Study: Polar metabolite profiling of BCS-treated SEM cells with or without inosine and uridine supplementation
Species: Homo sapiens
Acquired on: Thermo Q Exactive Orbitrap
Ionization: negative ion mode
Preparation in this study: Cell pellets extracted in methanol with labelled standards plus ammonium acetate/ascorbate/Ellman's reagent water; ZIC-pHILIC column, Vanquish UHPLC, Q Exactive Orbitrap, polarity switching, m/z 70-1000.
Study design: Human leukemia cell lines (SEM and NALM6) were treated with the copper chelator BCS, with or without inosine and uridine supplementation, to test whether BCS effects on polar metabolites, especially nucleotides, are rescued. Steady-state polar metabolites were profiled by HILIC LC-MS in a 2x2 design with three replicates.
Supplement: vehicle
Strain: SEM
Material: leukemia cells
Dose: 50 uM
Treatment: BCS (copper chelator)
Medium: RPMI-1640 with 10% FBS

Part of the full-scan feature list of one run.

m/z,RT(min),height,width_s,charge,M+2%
837.553,1.94,4.6e5,8,-,-
911.569,1.94,3.7e5,14,-,-
251.096,1.96,1.4e6,8,-,-
124.000,1.96,1.3e6,23,-,-
94.226,1.96,1.2e6,9,-,-
848.606,1.96,1.2e6,30,-,-
482.254,1.96,9.0e5,18,-,-
818.558,1.96,8.7e5,18,1,-
742.542,1.96,7.6e5,28,-,-
748.531,1.96,6.9e5,31,-,-
721.159,1.96,5.7e5,9,-,-
812.547,1.96,4.7e5,9,-,-
108.003,1.96,3.7e5,9,-,-
792.544,1.98,1.6e6,18,-,-
766.544,1.98,1.6e6,68,-,-
108.004,1.98,1.1e6,16,-,-
704.173,1.98,6.1e5,17,-,-
94.336,1.98,5.2e5,21,-,-
422.941,1.98,5.0e5,10,-,-
98.398,1.98,3.5e5,16,-,-
374.245,2.00,1.7e6,25,-,-
378.974,2.00,1.5e6,23,-,-
248.080,2.00,1.3e6,21,-,-
336.012,2.00,1.0e6,16,-,-
153.992,2.00,1.0e6,13,-,-
352.980,2.00,8.0e5,24,-,-
506.978,2.00,7.9e5,14,-,-
863.569,2.00,7.2e5,23,-,-
760.518,2.00,6.9e5,31,-,-
135.987,2.00,6.6e5,22,-,-
225.011,2.00,6.3e5,22,-,-
277.991,2.00,5.2e5,19,-,-
366.982,2.02,8.9e5,25,-,-
289.024,2.02,7.8e5,21,-,-
763.207,2.02,6.0e5,24,-,-
278.983,2.02,5.8e5,22,-,-
348.037,2.02,5.2e5,6,-,-
107.992,2.02,3.9e5,16,-,-
257.989,2.04,1.7e6,17,-,-
379.039,2.04,1.7e6,22,-,-
105.752,2.04,1.5e6,23,-,-
179.018,2.04,1.3e6,17,-,-
290.990,2.04,1.2e6,23,-,-
422.771,2.04,1.0e6,8,-,-
750.549,2.04,8.8e5,78,-,-
378.967,2.04,8.2e5,24,-,-
229.987,2.04,8.1e5,15,-,-
154.986,2.04,7.9e5,22,-,-
94.996,2.04,6.8e5,10,-,-
316.011,2.04,6.7e5,22,-,-
363.978,2.04,6.1e5,24,-,-
185.156,2.04,5.8e5,15,-,-
869.580,2.04,5.4e5,24,-,-
185.970,2.05,1.2e6,18,-,-
763.565,2.05,1.1e6,51,1,-
836.549,2.05,8.8e5,28,-,-
150.016,2.05,7.7e5,16,-,-
106.996,2.05,7.5e5,15,-,-
154.964,2.05,4.3e5,26,-,-
765.532,2.05,3.8e5,24,-,-
89.024,2.05,3.2e5,28,-,-
318.998,2.07,1.7e6,19,-,-
94.226,2.07,1.5e6,11,-,-
171.140,2.07,1.4e6,16,-,-
94.113,2.07,1.4e6,22,-,-
94.753,2.07,1.3e6,23,-,-
337.012,2.07,1.1e6,18,-,-
878.977,2.07,1.0e6,21,-,-
821.578,2.07,1.0e6,37,1,-
122.992,2.07,8.7e5,18,-,-
154.997,2.07,8.4e5,8,-,-
248.582,2.07,5.2e5,9,-,-
261.996,2.07,4.9e5,26,-,-
284.260,2.07,3.9e5,16,-,-
168.967,2.09,1.6e6,22,-,-
336.021,2.09,1.6e6,22,-,-
382.998,2.09,1.4e6,23,-,-
423.224,2.09,1.4e6,15,-,-
547.962,2.09,1.3e6,9,-,-
423.051,2.09,6.6e5,11,-,-
334.001,2.09,6.0e5,23,-,-
375.249,2.09,5.9e5,13,-,-
94.337,2.09,4.6e5,18,-,-
213.187,2.09,4.4e5,24,-,-
844.576,2.09,4.3e5,14,-,-
199.171,2.11,1.7e6,23,-,-
379.201,2.11,1.2e6,14,-,-
379.053,2.11,5.9e5,10,-,-
549.959,2.11,5.6e5,9,-,-
266.032,2.11,5.4e5,24,-,-
178.993,2.11,5.3e5,9,-,-
226.009,2.11,5.3e5,24,-,-
269.212,2.11,3.7e5,13,-,-
498.289,2.13,1.0e6,11,-,-
744.557,2.13,7.9e5,52,1,-
751.552,2.13,5.3e5,26,-,-
448.306,2.15,8.7e5,15,-,-
258.008,2.17,1.5e6,26,-,-
210.041,2.17,9.9e5,26,-,-
378.813,2.17,6.5e5,26,-,-
289.102,2.17,4.9e5,21,-,-
812.547,2.17,3.4e5,21,-,-
378.953,2.17,2.9e5,5,-,-
96.977,2.17,2.8e5,8,-,-
143.109,2.19,1.6e6,15,-,-
254.698,2.19,4.9e5,28,-,-
177.093,2.19,4.0e5,5,-,-
794.555,2.19,2.6e5,16,-,-
221.082,2.21,5.5e5,11,-,-
798.252,2.21,3.9e5,10,-,-
743.545,2.21,3.2e5,34,-,-
810.532,2.23,4.1e5,16,-,-
860.615,2.23,3.7e5,32,-,-
514.284,2.23,3.0e5,6,-,-
212.076,2.25,1.3e6,16,-,-
129.094,2.25,1.1e6,11,-,-
717.393,2.25,3.4e5,6,-,-
682.014,2.26,6.9e5,23,-,-
438.991,2.26,6.2e5,23,-,-
879.979,2.26,3.3e5,18,-,-
199.135,2.26,2.4e5,9,-,-
584.358,2.26,2.3e5,9,-,-
171.104,2.28,1.1e6,9,-,-
205.160,2.28,1.0e6,22,-,-
258.171,2.28,5.3e5,9,-,-
108.004,2.28,5.1e5,16,-,-
226.182,2.28,4.2e5,13,-,-
629.340,2.28,3.0e5,10,-,-
787.536,2.28,2.6e5,9,-,-
185.119,2.28,2.5e5,11,-,-
110.026,2.28,2.1e5,5,-,-
187.135,2.28,1.9e5,6,-,-
276.011,2.30,9.5e5,11,2,-
341.281,2.30,3.9e5,8,-,-
106.996,2.30,3.8e5,11,-,-
256.156,2.30,3.4e5,9,-,-
81.046,2.30,3.1e5,37,-,-
214.146,2.32,1.6e6,7,-,-
173.119,2.32,6.1e5,11,-,-
723.518,2.32,3.5e5,14,-,-
115.078,2.34,1.5e6,10,-,-
241.145,2.34,5.9e5,11,-,-
243.160,2.34,5.6e5,8,-,-
849.610,2.34,5.3e5,64,-,-
122.992,2.34,5.2e5,10,-,-
165.042,2.34,4.0e5,15,-,-
157.088,2.34,3.6e5,16,-,-
154.998,2.34,3.4e5,24,-,-
306.967,2.34,2.8e5,15,-,-
183.104,2.34,2.6e5,11,-,-
121.031,2.34,2.1e5,14,-,-
164.019,2.34,2.0e5,15,-,-
152.986,2.36,6.8e5,29,-,-
163.078,2.36,2.9e5,13,-,-
226.109,2.36,2.1e5,8,-,-
274.002,2.38,7.4e5,10,-,-
379.206,2.38,5.1e5,36,-,-
130.060,2.38,2.5e5,9,-,-
79.957,2.38,1.7e5,13,-,-
138.003,2.38,1.6e5,8,-,-
236.003,2.40,1.6e6,12,-,-
192.013,2.40,8.2e5,13,-,-
661.057,2.40,3.9e5,13,-,-
185.083,2.40,3.2e5,24,-,-
200.130,2.40,3.0e5,11,-,-
200.003,2.40,2.9e5,10,-,-
153.024,2.40,2.8e5,11,-,-
115.005,2.40,2.6e5,14,-,-
176.036,2.40,2.1e5,10,-,-
394.006,2.40,1.4e5,9,-,-
161.037,2.42,1.4e6,10,-,-
279.992,2.42,5.8e5,12,-,-
206.005,2.42,4.3e5,10,-,-
536.095,2.42,4.0e5,18,-,-
625.978,2.42,3.5e5,6,-,-
197.013,2.42,3.3e5,8,-,-
869.580,2.42,2.8e5,20,-,-
145.016,2.42,1.9e5,16,-,-
71.889,2.42,1.6e5,29,-,-
125.989,2.44,1.3e6,10,-,-
277.029,2.44,8.3e5,8,-,-
141.984,2.44,6.5e5,10,-,-
623.981,2.44,6.2e5,9,-,-
126.997,2.44,5.3e5,8,-,-
423.224,2.44,4.4e5,21,-,-
378.806,2.44,4.4e5,14,-,-
127.986,2.44,4.3e5,8,-,-
379.198,2.44,3.4e5,20,-,-
223.986,2.44,1.8e5,31,-,-
519.069,2.46,1.5e6,21,1,-
201.974,2.46,6.5e5,8,-,-
819.562,2.46,2.8e5,23,-,-
690.157,2.46,2.5e5,8,-,-
143.981,2.46,2.5e5,8,-,-
202.109,2.46,2.4e5,17,-,-
760.518,2.46,2.4e5,29,-,-
752.560,2.46,2.3e5,22,-,-
237.125,2.46,1.6e5,12,-,-
260.028,2.48,1.4e6,23,2,-
192.068,2.48,6.6e5,13,-,-
